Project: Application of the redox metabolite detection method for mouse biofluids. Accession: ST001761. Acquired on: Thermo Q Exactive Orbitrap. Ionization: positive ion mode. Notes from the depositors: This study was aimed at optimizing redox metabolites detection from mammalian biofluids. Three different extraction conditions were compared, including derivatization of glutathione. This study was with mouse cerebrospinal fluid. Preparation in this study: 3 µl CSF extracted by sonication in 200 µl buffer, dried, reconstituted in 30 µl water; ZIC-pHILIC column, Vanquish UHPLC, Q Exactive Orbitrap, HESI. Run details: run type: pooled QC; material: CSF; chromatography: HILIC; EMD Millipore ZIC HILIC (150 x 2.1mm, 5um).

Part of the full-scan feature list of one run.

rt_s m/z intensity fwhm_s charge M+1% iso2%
810 332.005 3.4e4 63 - - -
810 512.416 2.9e4 9 - - -
810 278.269 2.9e4 11 - - -
810 123.080 2.2e4 9 - - -
810 233.967 2.1e4 9 - - -
810 408.272 2.0e4 9 - - -
810 139.087 1.9e4 13 - - -
812 347.072 5.3e4 18 - - -
812 157.122 2.8e4 9 - - -
812 153.127 2.5e4 22 - - -
812 137.096 2.1e4 9 - - -
814 203.956 5.1e4 113 - - -
814 280.983 2.9e4 11 - - -
814 251.070 2.7e4 11 - - -
814 445.119 2.4e4 20 - - -
814 260.912 2.3e4 11 - - -
814 449.367 2.3e4 15 - - -
816 118.069 2.7e4 22 - - -
816 261.121 2.6e4 13 - - -
816 168.138 2.3e4 15 - - -
819 98.984 6.0e4 109 - - -
819 150.091 1.9e4 11 - - -
819 218.949 1.8e4 9 - - -
821 162.929 9.6e4 415 - - -
821 109.101 2.2e4 13 - - -
823 760.218 2.7e4 20 - - -
823 170.118 2.6e4 18 - - -
823 115.112 2.6e4 26 - - -
823 437.345 2.2e4 13 - - -
823 247.227 2.2e4 28 - - -
823 312.167 2.2e4 11 - - -
823 135.081 2.2e4 22 - - -
823 128.071 2.2e4 11 - - -
823 212.164 2.0e4 20 - - -
823 182.165 1.8e4 9 - - -
823 129.066 1.7e4 13 - - -
825 252.159 3.7e4 142 - - -
825 237.169 3.2e4 118 - - -
825 116.107 3.0e4 18 - - -
825 244.933 3.0e4 183 - - -
825 75.094 3.0e4 55 - - -
825 526.431 2.9e4 37 - - -
825 226.097 2.8e4 67 - - -
825 220.133 2.8e4 20 - - -
825 464.144 2.5e4 13 - - -
825 358.980 2.5e4 33 - - -
825 138.055 2.4e4 33 - - -
825 457.158 2.4e4 45 - - -
825 232.043 2.4e4 15 - - -
825 123.092 2.2e4 11 - - -
825 322.910 2.0e4 26 - - -
825 308.279 1.9e4 9 - - -
825 166.046 1.8e4 9 - - -
827 214.032 4.3e4 53 - - -
827 278.269 3.6e4 154 - - -
827 327.078 3.0e4 35 - - -
827 181.122 2.5e4 31 - - -
827 193.159 2.5e4 11 - - -
827 380.337 2.3e4 11 - - -
827 141.139 2.3e4 9 - - -
827 222.112 2.3e4 18 - - -
827 185.154 2.2e4 35 - - -
827 122.071 2.1e4 11 - - -
830 195.974 3.0e4 159 - - -
830 178.123 2.9e4 18 - - -
830 130.933 2.7e4 53 - - -
832 88.112 2.5e4 15 - - -
832 218.895 2.1e4 11 - - -
834 156.102 2.4e4 42 - - -
834 256.175 2.3e4 9 - - -
834 297.058 2.3e4 15 - - -
834 220.177 2.2e4 18 - - -
834 300.201 2.2e4 11 - - -
834 172.141 2.1e4 11 - - -
834 153.102 1.9e4 9 - - -
836 225.196 3.5e4 253 - - -
836 355.154 3.3e4 26 - - -
836 111.117 2.3e4 20 - - -
836 159.157 2.2e4 22 - - -
836 512.415 2.2e4 16 - - -
836 394.353 2.0e4 11 - - -
838 157.086 2.2e4 28 - - -
838 129.139 2.1e4 25 - - -
838 123.092 2.0e4 12 - - -
838 425.287 1.9e4 10 - - -
840 403.305 3.6e4 132 - - -
840 535.265 3.1e4 104 - - -
840 444.331 2.9e4 110 - - -
840 244.190 2.8e4 165 - - -
840 305.268 2.1e4 32 - - -
840 227.200 2.0e4 62 - - -
842 209.075 3.1e4 25 - - -
842 214.032 3.0e4 27 - - -
842 358.200 2.6e4 24 - - -
842 131.086 2.5e4 14 - - -
842 588.446 2.2e4 22 - - -
842 174.001 2.1e4 21 - - -
842 291.253 1.8e4 7 - - -
843 664.462 3.3e4 112 - - -
843 157.122 2.6e4 35 - - -
